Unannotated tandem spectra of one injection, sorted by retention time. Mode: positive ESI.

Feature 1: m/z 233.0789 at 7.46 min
95.0866	14
149.0927	11
233.0764	100

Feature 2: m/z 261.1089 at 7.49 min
95.0818	4
125.9742	7
201.0735	11
261.1061	100

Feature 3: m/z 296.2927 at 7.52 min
95.0586	15
95.0859	11
107.0824	11
111.1196	13
149.1326	12
153.0856	8
173.1283	10
244.2200	8
257.2512	9
262.2053	11
277.2272	14
278.1866	9
279.2345	19
296.2889	100

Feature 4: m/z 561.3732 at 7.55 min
169.1142	29
207.1172	44
207.1365	44
221.1150	47
249.1477	61
251.1302	31
252.1078	26
252.1319	30
263.1298	30
267.1533	100
284.1555	34
335.2110	35
559.3914	45
559.4343	33

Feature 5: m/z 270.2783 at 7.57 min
121.0961	10
153.1074	17
155.1128	15
159.1118	9
173.1004	16
177.1595	25
267.9639	9
270.2744	100

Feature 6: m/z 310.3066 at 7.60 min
97.1057	26
111.1185	18
135.1202	18
153.0651	18
173.0762	23
184.1634	18
203.0812	19
209.1201	20
211.1628	29
292.9048	29
293.2017	24
308.2745	31
308.3048	24
310.3089	100

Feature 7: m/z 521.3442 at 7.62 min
95.0811	4
151.1107	4
208.1750	3
209.0793	6
227.1755	3
236.1364	3
283.2013	5
283.2629	17
335.2376	4
483.3210	3
489.0526	3
519.3364	12
519.4752	4
521.3436	100

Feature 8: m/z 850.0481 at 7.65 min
180.0764	20
291.1899	21
337.0925	29
375.2947	24
448.3609	21
507.3192	22
509.3129	24
533.3301	23
675.9658	32
808.0067	100
808.9919	25
809.0104	32
847.5055	21
847.5605	20

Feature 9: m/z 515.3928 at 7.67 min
89.0445	4
111.0833	4
231.1162	7
235.1266	4
258.1672	4
263.0921	4
301.2809	5
315.1945	4
339.2893	4
495.3595	10
496.3169	6
497.3482	4
513.3570	20
515.3974	100

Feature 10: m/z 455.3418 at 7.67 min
95.0871	34
109.0916	27
165.1561	30
167.0634	31
177.0530	31
203.1476	31
219.1334	29
253.1622	45
286.2309	31
295.2349	30
435.3220	48
437.3395	100
453.2671	33
453.3206	60

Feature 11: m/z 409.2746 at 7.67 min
159.1246	70
173.0759	78
189.1714	88
198.1457	90
200.1536	72
210.1628	81
257.0351	100
259.2472	72
284.2516	77
309.2608	81
327.0272	98
375.2718	71
381.2707	74
407.4121	88

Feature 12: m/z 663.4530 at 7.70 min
195.0999	16
249.1444	17
265.1352	21
295.2193	16
349.1521	16
351.1845	18
365.1423	31
393.1729	15
398.1749	14
423.2994	16
661.3274	19
661.4065	19
661.4458	32
663.4597	100

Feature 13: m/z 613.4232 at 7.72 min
115.0795	14
143.0624	14
227.1265	13
279.2297	18
297.2473	24
327.1928	15
331.1726	14
429.3616	13
593.4814	17
611.3468	13
611.3828	22
611.4136	32
611.4935	16
613.4197	100

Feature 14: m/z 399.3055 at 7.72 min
95.0882	36
109.1050	27
115.0780	31
125.0623	61
133.0972	25
143.0723	100
227.1781	30
239.2214	29
293.2844	22
381.3010	70
382.3561	23
397.2978	45
397.3272	33
397.3709	43

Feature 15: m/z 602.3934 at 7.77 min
125.0934	14
227.1711	15
237.1052	18
291.1322	13
365.1306	13
391.3173	19
437.2479	12
437.3128	100
438.2543	12
438.3206	62
480.3094	15
600.4058	13
600.4441	14
602.3956	44

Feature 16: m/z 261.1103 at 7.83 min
121.0980	87
151.1025	100
163.1146	98

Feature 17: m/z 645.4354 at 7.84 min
149.0586	23
208.1059	16
249.1416	13
291.1704	16
291.1909	35
305.1592	27
333.1839	39
333.2171	30
334.2093	16
335.1769	21
336.1976	13
351.2104	33
643.4531	25
645.4341	100

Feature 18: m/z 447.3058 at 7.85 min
95.0127	3
115.1153	3
167.0677	16
185.0719	3
259.0342	4
303.2274	100
304.2079	11
304.2358	19
427.3288	4
445.1829	7
445.2399	7
445.3121	5
445.3749	8
447.3103	8

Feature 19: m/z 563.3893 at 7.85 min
165.0850	15
207.1044	48
207.1344	100
208.1420	16
249.1434	23
251.1224	44
252.1263	12
267.1593	28
281.1456	16
298.1344	42
395.2326	11
561.3862	13
561.4190	11
563.3952	69

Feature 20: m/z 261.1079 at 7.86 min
260.0656	6
260.9995	7
261.0530	12
261.1089	100
261.1808	3

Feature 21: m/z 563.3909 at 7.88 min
125.1074	13
165.0706	15
207.1045	63
207.1342	100
249.1397	24
251.1272	66
266.1490	22
267.1600	57
281.1341	21
283.2596	19
298.1389	89
395.2469	18
561.3868	23
563.3976	87

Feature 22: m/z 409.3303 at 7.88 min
151.0771	38
165.0951	35
175.1471	28
177.0947	66
191.1038	37
222.1459	33
237.1115	26
239.1221	24
265.1734	34
293.2036	56
383.3546	25
407.2659	32
407.3487	50
409.3326	100

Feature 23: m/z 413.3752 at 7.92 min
147.1181	23
151.1413	20
173.1181	26
177.1305	17
185.1357	23
201.1663	27
213.1656	31
215.1766	32
221.2276	22
395.3737	68
396.3688	33
411.2865	17
411.3485	36
413.3718	100

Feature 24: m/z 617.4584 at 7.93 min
90.0669	27
117.0675	32
223.0987	26
265.1349	26
267.1331	30
267.1595	29
298.2486	28
303.2103	31
323.1765	30
355.1240	33
455.3025	29
615.4029	47
615.4389	77
617.4527	100

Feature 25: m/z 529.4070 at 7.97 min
105.0679	4
217.1703	4
219.0939	7
219.1654	4
227.1176	4
270.2184	4
271.1165	4
273.1657	4
313.2768	5
385.2814	4
455.2616	4
509.3420	4
510.4081	4
529.4081	100

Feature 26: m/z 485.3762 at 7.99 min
182.1274	5
229.1487	5
273.1490	4
298.2822	7
353.2972	3
367.1968	3
367.3434	4
373.1440	3
424.3590	4
447.3115	4
465.3637	6
483.3667	5
483.4017	3
485.3775	100

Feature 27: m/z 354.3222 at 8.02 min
95.0823	41
109.1053	66
123.1054	58
161.1345	43
181.1056	41
237.2174	42
279.2340	48
284.2793	68
313.2432	49
313.2795	44
313.2989	63
331.3013	100
332.3007	50
352.3233	55

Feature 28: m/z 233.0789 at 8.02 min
232.2104	5
233.0371	11
233.0770	100
233.1947	7

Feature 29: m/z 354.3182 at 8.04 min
93.0715	23
97.0585	17
120.9525	19
159.1183	20
169.1223	21
181.1278	22
184.0696	23
236.1774	18
279.2343	100
313.2996	23
331.2838	45
339.3139	16
349.2588	15
352.2703	21

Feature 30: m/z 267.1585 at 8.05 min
77.0556	44
97.1019	81
125.1004	74
155.9706	76
173.1346	76
190.1328	51
241.0610	82
251.1452	84
251.1909	21
265.2593	100

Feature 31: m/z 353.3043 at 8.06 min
110.1039	20
141.1300	16
169.1595	15
170.1549	14
187.1483	14
191.0622	20
233.2304	14
279.2332	29
280.2428	17
313.2884	32
335.2984	14
349.3131	20
351.3428	17
353.2998	100

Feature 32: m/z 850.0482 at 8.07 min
231.2181	13
245.9320	13
263.2033	13
440.0102	13
459.3075	29
563.9720	14
675.9557	23
675.9957	21
807.8458	14
807.9152	18
808.0090	100
808.9770	25
809.0205	25
847.5709	22

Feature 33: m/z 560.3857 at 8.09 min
97.0678	7
161.1342	7
249.0719	8
249.1125	6
255.2268	7
262.2236	8
279.1689	7
331.2297	7
368.2973	7
411.2376	8
411.2997	100
412.2762	24
412.3132	23
557.3878	6

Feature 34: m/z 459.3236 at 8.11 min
95.0731	10
175.1356	7
201.1080	7
213.1617	9
289.1804	8
302.2122	7
382.2870	9
411.3619	9
439.3654	34
440.3573	12
441.3767	7
457.3194	11
457.3651	48
459.3295	100

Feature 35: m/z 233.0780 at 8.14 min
177.0602	16
197.1125	18
233.0762	100

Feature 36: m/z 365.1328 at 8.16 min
109.1003	5
121.1016	4
149.1294	4
157.1140	5
159.1214	5
181.9296	4
184.0711	5
211.1431	7
226.1608	3
255.1865	4
293.2953	4
348.3213	5
363.2649	4
365.1320	100

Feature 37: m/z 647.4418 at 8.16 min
207.0850	28
249.1168	29
249.1457	68
291.1265	31
291.1957	100
292.1752	22
292.1996	31
333.2106	70
335.1822	100
350.1989	25
351.2100	80
382.1960	70
633.5006	22
645.4548	91

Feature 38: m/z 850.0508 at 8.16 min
228.8821	14
299.9222	14
307.1523	12
316.9380	11
401.3409	17
402.3393	14
411.9463	11
675.9781	18
807.8978	18
807.9534	63
807.9983	100
808.9896	26
847.4614	16
847.6117	13

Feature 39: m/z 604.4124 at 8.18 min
106.0694	9
244.1088	7
253.1325	7
307.2425	6
309.2320	12
439.3321	100
440.3348	38
453.3078	12
482.3277	18
589.4498	8
601.3021	8
601.3965	9
602.4014	17
604.4158	80

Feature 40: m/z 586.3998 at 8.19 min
227.1791	13
255.2405	21
267.2148	17
306.1910	17
391.2857	16
391.3013	19
411.3413	19
437.3056	100
438.2934	31
443.3103	19
483.3579	15
567.4033	15
583.4305	14
586.4047	74

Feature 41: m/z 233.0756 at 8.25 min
121.1057	16
201.1090	5
201.3165	5
233.0784	100

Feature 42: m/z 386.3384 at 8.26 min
105.0717	20
106.0640	6
123.1112	6
160.1151	10
190.1022	8
201.1504	11
211.1116	7
216.0663	7
259.2012	6
302.2968	8
331.2643	6
350.3479	9
384.3466	7
386.3369	100

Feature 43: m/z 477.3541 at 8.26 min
95.0841	24
170.1530	30
177.1324	26
189.1342	21
194.1089	29
207.0918	21
253.1861	22
277.2725	25
303.2271	73
304.2058	29
311.2603	21
389.3003	21
390.3015	24
477.3604	100

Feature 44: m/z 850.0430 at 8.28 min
227.9240	17
246.9263	11
277.2158	18
439.3553	11
452.9215	12
563.9499	15
620.4305	13
676.0062	17
719.5470	12
807.8816	18
807.9871	100
809.0128	28
847.6156	12
850.0399	20

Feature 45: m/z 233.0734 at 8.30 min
233.0486	34
233.0822	100
233.4612	3
233.5494	4

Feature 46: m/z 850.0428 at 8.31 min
157.1266	11
191.1477	11
248.9251	13
365.2373	13
451.9518	16
502.3591	11
534.3234	12
543.9702	11
675.9845	23
808.0014	100
808.9966	31
847.4917	20
847.5497	16
850.0542	48

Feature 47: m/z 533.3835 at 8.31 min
109.1009	6
195.1008	10
250.1718	5
251.1727	7
301.1389	5
302.8553	5
324.3083	7
339.2766	8
352.3574	6
514.3906	9
530.3958	8
531.3732	21
531.8810	6
533.3788	100

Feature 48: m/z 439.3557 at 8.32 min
133.1105	9
135.0851	10
135.1185	8
137.1046	11
180.1119	10
189.1590	8
203.1233	7
213.1670	8
233.1030	10
247.1448	8
269.2145	9
401.2885	8
437.3498	8
439.3502	100

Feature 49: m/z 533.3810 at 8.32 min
112.1163	56
127.1477	83
133.0984	42
195.0890	69
195.1204	57
197.1541	40
242.2178	50
251.1239	76
269.2138	48
390.2591	45
519.3712	41
519.4070	58
531.3651	80
531.3967	100

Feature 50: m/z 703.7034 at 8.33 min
88.0526	12
175.0807	20
175.1156	11
184.0715	34
206.1136	13
295.0083	16
306.2099	11
339.2827	19
352.3501	100
353.3638	64
365.0223	14
403.2488	14
411.3074	12
701.5223	16

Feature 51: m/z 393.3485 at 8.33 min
83.0817	60
97.0993	76
99.0845	73
105.0398	59
145.1041	59
159.1109	89
173.1338	78
219.1688	91
227.1541	60
302.0568	52
377.3224	100
391.2820	61
391.3077	98
391.3517	50

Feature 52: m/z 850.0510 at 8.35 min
211.1127	19
285.9514	17
415.3455	25
437.2757	25
437.3448	48
449.3253	19
533.3766	16
543.9408	18
563.9652	24
675.9681	19
807.9078	23
807.9963	100
847.4445	21
848.5411	24

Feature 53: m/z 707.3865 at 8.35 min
117.0902	27
175.1313	27
233.1766	12
352.3458	15
365.1377	21
413.3010	11
483.3439	13
651.3087	12
703.4725	10
704.5223	12
704.5684	16
705.3390	11
705.4194	16
707.3962	100

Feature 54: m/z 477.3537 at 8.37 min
177.0675	9
182.0771	13
189.1143	9
257.9495	8
265.1111	8
271.2470	7
337.3293	11
441.2944	9
459.3748	10
460.3291	7
474.3297	8
475.3862	8
475.4214	9
477.3552	100

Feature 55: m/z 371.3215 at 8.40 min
83.0878	18
101.0621	14
111.0406	22
129.0554	74
147.0595	100
148.0687	19
189.1425	16
241.1867	57
259.1895	46
260.1967	18
286.0104	14
335.2233	13
351.2534	15
369.3123	32

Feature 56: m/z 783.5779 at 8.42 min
102.0590	27
117.0812	35
258.9259	25
275.2019	26
316.2143	29
393.3000	100
413.1616	29
485.2911	37
493.2925	26
780.5240	55
780.5861	29
781.5292	40
781.5770	41
783.5867	82

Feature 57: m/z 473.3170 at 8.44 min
83.0103	17
116.0385	19
153.1509	19
224.1963	26
249.0661	36
250.0729	34
305.1196	47
361.1013	24
361.1360	33
361.1933	100
417.2491	51
418.2289	22
471.3389	21
473.3154	87

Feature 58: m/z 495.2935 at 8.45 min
102.0893	58
109.0820	65
157.1169	100
171.1143	59
176.1143	70
196.1662	52
215.1725	59
241.1834	51
253.1579	65
393.2118	44
452.3050	42
452.3568	51
478.3770	47
492.2593	45

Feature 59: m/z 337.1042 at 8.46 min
97.1013	4
128.0997	3
145.0996	4
149.1231	2
163.1294	2
170.1617	2
211.1354	2
261.2418	2
268.2600	3
303.9306	2
318.3809	3
322.2902	3
322.3205	3
337.1051	100

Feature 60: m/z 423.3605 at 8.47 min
90.8751	51
109.1050	47
122.1126	47
141.0593	56
189.1576	62
193.1557	45
230.1519	47
231.1670	49
271.2234	49
295.2402	66
327.2769	79
339.2737	60
403.3377	46
421.3412	100

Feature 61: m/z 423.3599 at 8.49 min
133.1039	42
175.1488	72
180.9849	78
191.1882	46
201.1634	44
205.1095	49
205.1581	75
211.1464	54
217.1837	72
227.1740	53
231.2176	41
237.0418	48
269.2249	100
281.2256	56

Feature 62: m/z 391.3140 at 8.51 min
112.0417	9
126.0544	27
126.0858	9
157.0970	5
169.1521	7
223.2329	6
286.2610	7
295.2073	7
304.2689	9
323.1810	7
343.2291	5
389.3020	9
389.3270	12
391.3165	100

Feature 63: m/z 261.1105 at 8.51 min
173.1286	12
173.1537	3
261.1069	100

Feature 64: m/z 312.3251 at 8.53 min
141.1507	11
149.0620	21
201.8556	9
211.1654	12
275.2099	8
295.2263	9
310.3060	3
312.3275	100

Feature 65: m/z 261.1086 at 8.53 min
205.1243	10
261.1110	100

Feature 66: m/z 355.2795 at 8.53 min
256.2643	26
336.2857	23
353.2564	36
353.3569	100

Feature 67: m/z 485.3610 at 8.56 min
83.0495	2
113.0942	4
185.1111	4
195.0883	2
218.1727	2
223.7474	5
229.1015	3
229.1501	3
346.3087	2
429.3877	4
482.3965	4
483.3571	13
483.4348	3
485.3593	100

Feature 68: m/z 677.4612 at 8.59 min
201.1670	6
243.1775	6
333.2052	8
337.0997	9
365.1287	21
368.2722	6
399.2434	8
505.3846	7
674.4430	6
674.5101	23
675.4693	7
675.5119	11
675.5847	7
677.4606	100

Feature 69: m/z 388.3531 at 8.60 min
105.0698	29
122.0938	100
143.1052	44
170.8517	37
237.1721	40
242.2054	29
251.1719	36
284.2883	54
284.3081	46
368.3096	29
368.3473	41
386.2094	28
386.3422	35
386.3667	31

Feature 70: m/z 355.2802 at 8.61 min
127.0179	19
231.1818	19
249.9807	16
273.0814	4
280.2227	19
326.3240	16
353.2569	22
353.3552	17
355.2820	100

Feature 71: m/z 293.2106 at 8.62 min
81.0738	18
84.0331	16
117.0833	32
141.0791	18
149.0958	24
151.0897	17
177.1257	18
189.1020	23
191.1195	23
211.0975	22
223.1258	48
273.1878	14
277.2254	14
293.2074	100

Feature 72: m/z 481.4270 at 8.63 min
84.0655	24
121.1044	45
123.0818	27
127.0730	26
135.0991	20
175.1467	29
205.1263	29
216.1623	20
245.2195	21
247.2321	22
307.2903	62
478.4323	22
479.3429	37
481.4215	100

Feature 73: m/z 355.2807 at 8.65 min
125.1314	35
151.1329	13
158.1453	23
181.1603	14
249.1484	15
284.2882	16
339.2679	5
353.2729	10
353.3187	14
353.3661	14
355.2824	100

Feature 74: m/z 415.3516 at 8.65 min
105.0653	33
109.0995	29
122.0934	35
177.1313	32
189.0092	28
193.1955	31
201.1597	31
205.1798	32
253.2018	29
301.2726	41
382.3220	34
395.3684	68
413.3146	80
413.3676	100

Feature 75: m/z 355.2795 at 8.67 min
169.1994	6
207.1355	6
213.1888	7
264.2567	4
284.2948	8
293.1819	7
293.2102	8
321.1721	6
335.2988	9
337.2072	4
352.8717	5
353.2849	6
353.3314	5
355.2840	100

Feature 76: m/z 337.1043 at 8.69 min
151.1164	2
163.1434	2
191.1804	4
198.1823	2
210.1387	1
223.1570	2
226.2130	2
233.2194	3
268.2696	3
296.1139	2
318.2167	3
321.2605	2
322.3360	2
337.1034	100

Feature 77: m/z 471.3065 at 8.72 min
83.0874	15
139.0709	17
159.1154	20
163.0607	14
181.1923	13
217.1505	18
239.2173	17
263.2402	17
287.2239	15
410.3995	14
451.1617	15
469.3413	14
469.3731	16
471.3064	100

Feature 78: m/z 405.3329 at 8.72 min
81.0737	10
105.0565	13
109.1077	11
121.0993	11
135.1190	11
169.1439	11
241.1888	13
246.1990	10
367.3351	21
368.3264	13
385.3437	12
403.2972	17
403.3771	17
405.3318	100

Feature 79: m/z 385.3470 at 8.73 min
107.0883	17
148.1278	23
149.1286	20
173.1361	24
177.1159	19
227.1727	19
259.2125	17
295.3040	55
299.2650	16
365.3133	19
367.2793	31
367.3363	100
383.3159	38
383.3438	23

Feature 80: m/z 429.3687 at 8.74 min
97.1044	25
159.1130	11
165.1262	17
174.1286	11
176.0902	12
177.1191	13
225.1654	17
257.1928	15
263.2284	15
409.3374	33
413.3705	13
427.2781	23
427.3470	37
429.3666	100

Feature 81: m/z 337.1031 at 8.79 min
85.1055	1
93.0667	1
109.1008	1
111.1192	2
114.0733	1
139.1200	1
198.1906	1
240.2243	1
283.3248	2
322.3183	1
335.1790	2
335.2219	2
337.1044	100

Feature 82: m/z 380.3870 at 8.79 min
147.1189	9
149.1423	10
159.1191	6
169.1273	7
172.9901	8
198.1870	8
247.2403	6
311.3011	7
333.2023	12
339.3383	7
351.3761	9
363.3604	9
378.3069	11
380.3834	100

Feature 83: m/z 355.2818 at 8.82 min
95.0877	19
147.1174	18
172.1199	12
174.0551	12
216.1393	14
229.0987	16
271.2397	10
283.2505	16
284.2776	14
285.3026	18
339.2240	11
353.2740	16
353.3414	19
355.2775	100

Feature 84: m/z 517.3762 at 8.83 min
175.0964	47
184.1375	26
205.1244	42
222.1973	38
233.0715	34
233.1085	100
234.1080	28
235.1308	42
337.1088	38
365.0998	30
477.3704	29
499.4790	29
515.3544	34
515.4835	38

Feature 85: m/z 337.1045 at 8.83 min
114.0917	2
135.1157	1
152.1414	1
155.1197	1
198.1697	2
250.1499	2
255.2367	2
283.3216	1
321.3145	3
335.1669	1
335.1900	4
335.2214	1
335.3179	1
337.1042	100

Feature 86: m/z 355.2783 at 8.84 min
112.1231	14
215.7918	7
285.3021	5
353.3199	13
353.3610	26
355.2826	100

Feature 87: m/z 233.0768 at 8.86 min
231.9808	17
233.0792	100

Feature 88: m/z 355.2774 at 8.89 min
169.1044	13
173.1298	10
265.9676	5
284.2855	14
310.3144	15
336.3064	17
353.2630	13
353.3563	9
355.2773	100

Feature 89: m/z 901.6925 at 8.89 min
97.1000	3
189.1154	3
283.2497	4
283.2714	6
311.2421	3
503.3313	3
631.3524	3
635.3277	4
897.6326	3
898.7440	4
899.6190	4
899.6671	4
899.7015	5
901.6922	100

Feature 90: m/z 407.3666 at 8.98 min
130.0457	39
133.0992	41
147.1134	81
177.1702	45
203.1746	100
204.1937	47
217.1998	39
219.1751	38
231.2068	46
269.2123	40
271.2103	38
389.2922	38
389.3227	54
405.4147	46

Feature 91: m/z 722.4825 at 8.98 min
314.2146	9
383.1299	27
439.2074	24
440.1967	12
495.2646	40
551.2586	11
551.3168	39
552.3373	11
607.3896	31
608.3892	12
663.4495	100
664.4489	37
665.4647	21
685.4346	20

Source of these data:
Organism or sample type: Homo sapiens
Acquired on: maXis
Material: skin swab
Extract: 80% methanol
Method: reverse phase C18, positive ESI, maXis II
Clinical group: deceased
Treatment: decomposition of donor body outdoors
Study: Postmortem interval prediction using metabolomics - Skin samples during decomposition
